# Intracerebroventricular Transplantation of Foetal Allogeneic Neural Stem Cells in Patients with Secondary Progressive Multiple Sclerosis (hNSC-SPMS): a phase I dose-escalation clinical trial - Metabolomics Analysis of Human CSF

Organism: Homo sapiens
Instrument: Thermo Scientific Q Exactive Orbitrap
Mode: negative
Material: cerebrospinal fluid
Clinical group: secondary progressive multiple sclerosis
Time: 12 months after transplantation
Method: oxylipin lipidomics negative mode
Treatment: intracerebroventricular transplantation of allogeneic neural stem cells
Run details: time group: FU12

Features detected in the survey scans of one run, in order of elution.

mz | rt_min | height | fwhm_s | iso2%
183.9124 | 1.75 | 5.0e4 | 52 | -
154.0977 | 1.75 | 4.1e4 | 66 | -
198.0881 | 1.75 | 4.1e4 | 64 | -
222.0884 | 1.75 | 4.1e4 | 64 | -
193.0727 | 1.75 | 3.7e4 | 32 | -
149.0348 | 1.75 | 3.1e4 | 26 | -
198.9360 | 1.75 | 2.9e4 | 52 | -
163.9406 | 1.75 | 2.7e4 | 25 | -
216.9666 | 1.75 | 2.6e4 | 103 | -
207.9309 | 1.76 | 2.5e5 | 63 | -
153.0661 | 1.76 | 9.4e4 | 67 | -
146.9224 | 1.76 | 7.3e4 | 3 | -
310.8549 | 1.76 | 3.8e4 | 45 | -
210.0882 | 1.76 | 3.7e4 | 63 | -
190.0617 | 1.76 | 2.8e4 | 26 | -
165.0774 | 1.77 | 4.1e4 | 65 | -
202.9645 | 1.77 | 3.8e4 | 67 | -
309.8568 | 1.77 | 3.4e4 | 43 | -
141.0296 | 1.77 | 3.1e4 | 27 | -
127.0138 | 1.77 | 3.0e4 | 113 | -
327.9744 | 1.78 | 3.5e4 | 56 | -
147.9203 | 1.79 | 6.1e4 | 83 | -
169.0612 | 1.79 | 4.8e4 | 66 | -
209.1042 | 1.79 | 3.1e4 | 61 | -
164.9305 | 1.79 | 6.0e4 | 56 | -
170.0928 | 1.79 | 4.8e4 | 62 | -
281.9504 | 1.79 | 4.7e4 | 57 | -
257.1760 | 1.79 | 2.2e4 | 8 | -
235.9445 | 1.80 | 1.9e5 | 67 | -
196.1088 | 1.80 | 6.1e4 | 62 | -
173.0461 | 1.80 | 3.8e4 | 30 | -
253.9553 | 1.81 | 1.0e5 | 59 | -
274.1315 | 1.81 | 2.7e4 | 25 | -
260.1157 | 1.81 | 2.4e4 | 22 | -
117.0447 | 1.81 | 2.3e4 | 18 | -
146.9224 | 1.81 | 8.0e4 | 3 | -
174.0667 | 1.81 | 7.9e4 | 66 | -
188.0825 | 1.81 | 7.1e4 | 67 | -
194.9733 | 1.81 | 4.1e4 | 61 | -
285.9274 | 1.81 | 2.8e4 | 7 | -
335.9610 | 1.81 | 2.5e4 | 24 | -
258.9162 | 1.81 | 2.4e4 | 100 | -
175.9588 | 1.81 | 2.4e4 | 6 | -
192.0226 | 1.81 | 2.3e4 | 26 | -
146.9377 | 1.82 | 3.2e5 | 142 | -
130.0400 | 1.82 | 3.1e5 | 71 | -
156.0559 | 1.82 | 4.1e4 | 37 | -
151.0617 | 1.82 | 3.5e4 | 32 | -
181.0613 | 1.82 | 2.7e4 | 4 | -
122.0713 | 1.82 | 2.6e4 | 32 | -
118.9651 | 1.82 | 2.6e4 | 19 | -
147.0668 | 1.83 | 1.1e5 | 31 | -
133.0510 | 1.83 | 9.7e4 | 35 | -
259.1200 | 1.83 | 3.5e4 | 70 | -
148.9178 | 1.83 | 3.3e4 | 140 | -
190.0729 | 1.83 | 3.3e4 | 24 | -
147.9567 | 1.83 | 3.1e4 | 92 | -
218.1045 | 1.83 | 2.8e4 | 28 | -
212.0938 | 1.83 | 2.5e4 | 13 | -
205.0980 | 1.83 | 2.2e4 | 5 | -
164.0822 | 1.83 | 1.8e5 | 69 | -
121.0508 | 1.83 | 1.6e5 | 32 | -
159.0668 | 1.83 | 1.4e5 | 31 | -
107.0351 | 1.83 | 1.2e5 | 27 | -
149.9360 | 1.83 | 9.6e4 | 117 | -
138.0663 | 1.83 | 9.3e4 | 67 | -
146.0715 | 1.83 | 8.3e4 | 66 | -
233.1044 | 1.83 | 5.2e4 | 65 | -
172.0622 | 1.83 | 4.8e4 | 26 | -
134.0714 | 1.83 | 4.7e4 | 66 | -
191.9468 | 1.83 | 4.3e4 | 144 | -
202.0730 | 1.83 | 4.2e4 | 22 | -
161.0713 | 1.83 | 3.6e4 | 67 | -
183.0665 | 1.83 | 3.0e4 | 30 | -
232.9757 | 1.83 | 2.7e4 | 63 | -
136.9314 | 1.83 | 2.5e4 | 33 | -
213.0888 | 1.83 | 2.3e4 | 6 | -
132.0557 | 1.84 | 2.3e5 | 39 | -
131.0354 | 1.84 | 1.5e5 | 32 | -
224.0315 | 1.84 | 4.4e4 | 4 | -
213.0773 | 1.84 | 3.3e4 | 49 | -
140.0582 | 1.84 | 3.1e4 | 63 | -
200.0936 | 1.84 | 3.1e4 | 28 | -
206.0820 | 1.84 | 2.8e4 | 3 | -
174.0774 | 1.84 | 2.6e4 | 23 | -
217.1093 | 1.84 | 1.1e5 | 63 | -
119.0604 | 1.84 | 4.9e4 | 71 | -
198.0781 | 1.84 | 3.6e4 | 31 | -
231.0883 | 1.84 | 3.5e4 | 31 | -
204.0888 | 1.84 | 2.9e4 | 20 | -
108.0555 | 1.84 | 2.5e4 | 18 | -
184.0622 | 1.84 | 2.4e4 | 11 | -
191.0934 | 1.85 | 1.0e5 | 66 | -
144.0558 | 1.85 | 8.0e4 | 67 | -
186.0780 | 1.85 | 5.7e4 | 25 | -
193.1090 | 1.85 | 3.9e4 | 65 | -
228.0890 | 1.85 | 2.8e4 | 21 | -
242.1047 | 1.85 | 2.7e4 | 21 | -
171.0669 | 1.86 | 1.2e5 | 26 | -
157.0512 | 1.86 | 1.1e5 | 27 | -
190.0981 | 1.86 | 9.2e4 | 67 | -
146.9225 | 1.86 | 8.3e4 | 6 | -
202.0983 | 1.86 | 5.9e4 | 67 | -
235.1201 | 1.86 | 5.1e4 | 65 | -
214.0734 | 1.86 | 2.8e4 | 14 | -
199.0620 | 1.86 | 2.5e4 | 18 | -
169.0502 | 1.86 | 2.4e4 | 46 | -
120.0556 | 1.86 | 3.4e5 | 68 | -
225.0075 | 1.86 | 2.1e5 | 4 | -
158.0716 | 1.86 | 3.6e4 | 65 | -
135.0666 | 1.86 | 3.2e4 | 42 | -
256.1207 | 1.86 | 2.7e4 | 14 | -
203.0935 | 1.87 | 9.8e4 | 66 | -
193.9263 | 1.87 | 7.6e4 | 99 | -
215.0930 | 1.87 | 7.3e4 | 83 | -
185.0817 | 1.87 | 5.4e4 | 115 | -
230.1046 | 1.87 | 3.8e4 | 35 | -
245.1042 | 1.87 | 3.7e4 | 39 | -
226.0068 | 1.87 | 2.8e4 | 2 | -
165.0549 | 1.87 | 2.5e4 | 5 | -
129.0448 | 1.87 | 2.4e4 | 29 | -
232.1203 | 1.88 | 3.5e4 | 34 | -
210.0781 | 1.88 | 2.2e4 | 7 | -
176.0823 | 1.89 | 1.1e5 | 67 | -
255.0878 | 1.89 | 6.3e4 | 4 | -
161.0826 | 1.89 | 4.2e4 | 33 | -
179.0931 | 1.89 | 3.9e4 | 64 | -
244.1205 | 1.89 | 3.6e4 | 58 | -
166.0979 | 1.90 | 1.1e5 | 63 | -
229.1092 | 1.90 | 7.1e4 | 71 | -
219.1250 | 1.90 | 3.8e4 | 60 | -
136.8930 | 1.90 | 3.6e4 | 3 | -
204.0663 | 1.90 | 2.8e4 | 3 | -
131.0432 | 1.90 | 2.5e4 | 12 | -
117.9275 | 1.90 | 2.4e5 | 136 | -
204.1139 | 1.90 | 5.4e4 | 65 | -
231.1249 | 1.90 | 4.0e4 | 44 | -
275.1516 | 1.90 | 2.9e4 | 15 | -
205.1092 | 1.91 | 9.5e4 | 63 | -
114.9329 | 1.91 | 7.3e4 | 131 | -
226.0179 | 1.91 | 4.7e4 | 5 | -
329.9013 | 1.91 | 2.8e4 | 19 | -
192.9284 | 1.92 | 6.3e4 | 139 | -
385.1697 | 1.92 | 2.7e4 | 2 | -
261.9145 | 1.92 | 2.6e4 | 34 | -
249.1359 | 1.92 | 3.2e4 | 62 | -
157.0862 | 1.94 | 1.6e5 | 40 | -
176.0922 | 1.94 | 6.0e4 | 20 | -
243.0182 | 1.94 | 5.7e4 | 4 | -
236.1405 | 1.94 | 4.5e4 | 69 | -
164.8354 | 1.94 | 2.4e4 | 17 | -
197.0817 | 1.94 | 4.3e4 | 7 | -
130.0499 | 1.94 | 2.5e4 | 89 | -
381.1073 | 1.96 | 5.9e4 | 4 | -
127.0390 | 1.96 | 3.7e4 | 89 | -
146.9224 | 1.97 | 8.5e4 | 5 | -
387.1666 | 1.98 | 3.0e4 | 5 | -
390.1115 | 1.98 | 2.7e4 | 3 | -
215.8684 | 1.98 | 2.2e4 | 15 | -
696.7732 | 1.99 | 3.6e4 | 6 | -
216.8535 | 1.99 | 3.6e4 | 62 | -
118.9257 | 2.01 | 6.5e4 | 108 | -
136.8935 | 2.01 | 3.6e4 | 75 | -
236.9122 | 2.01 | 2.7e4 | 11 | -
135.0287 | 2.01 | 2.3e4 | 32 | -
174.8866 | 2.01 | 2.3e4 | 13 | -
155.1069 | 2.02 | 4.0e4 | 17 | -
209.1292 | 2.02 | 2.8e4 | 21 | -
345.1560 | 2.02 | 7.1e4 | 4 | -
583.2571 | 2.02 | 3.9e4 | 2 | -
261.0683 | 2.02 | 3.8e4 | 3 | -
152.0345 | 2.03 | 3.4e4 | 4 | -
219.8453 | 2.03 | 2.6e4 | 41 | -
273.0985 | 2.04 | 4.1e4 | 25 | -
227.9126 | 2.05 | 2.3e4 | 10 | -
224.0928 | 2.06 | 2.6e4 | 22 | -
178.9933 | 2.07 | 2.5e4 | 15 | -
343.1402 | 2.07 | 6.0e4 | 4 | -
297.1347 | 2.08 | 5.6e4 | 6 | -
151.0392 | 2.08 | 3.0e4 | 45 | -
144.9225 | 2.11 | 4.2e4 | 98 | -
285.1348 | 2.11 | 3.3e4 | 27 | -
417.1773 | 2.11 | 3.0e4 | 3 | -
221.9831 | 2.11 | 2.7e4 | 9 | -
239.9494 | 2.11 | 2.6e4 | 7 | -
249.9783 | 2.11 | 2.1e5 | 9 | -
173.0813 | 2.12 | 8.5e4 | 97 | -
269.1033 | 2.13 | 2.8e4 | 13 | -
249.0322 | 2.14 | 4.0e4 | 3 | -
355.9876 | 2.15 | 1.5e5 | 6 | -
359.9463 | 2.15 | 8.8e4 | 6 | -
307.9689 | 2.15 | 5.7e4 | 6 | -
293.9688 | 2.15 | 2.5e4 | 5 | -
299.9349 | 2.15 | 2.9e5 | 6 | -
289.9062 | 2.15 | 1.6e5 | 5 | -
135.0441 | 2.15 | 7.2e4 | 150 | -
304.9328 | 2.15 | 5.4e4 | 3 | -
308.9307 | 2.15 | 5.3e4 | 3 | -
441.9595 | 2.15 | 4.4e4 | 3 | -
279.0309 | 2.15 | 4.2e4 | 5 | -
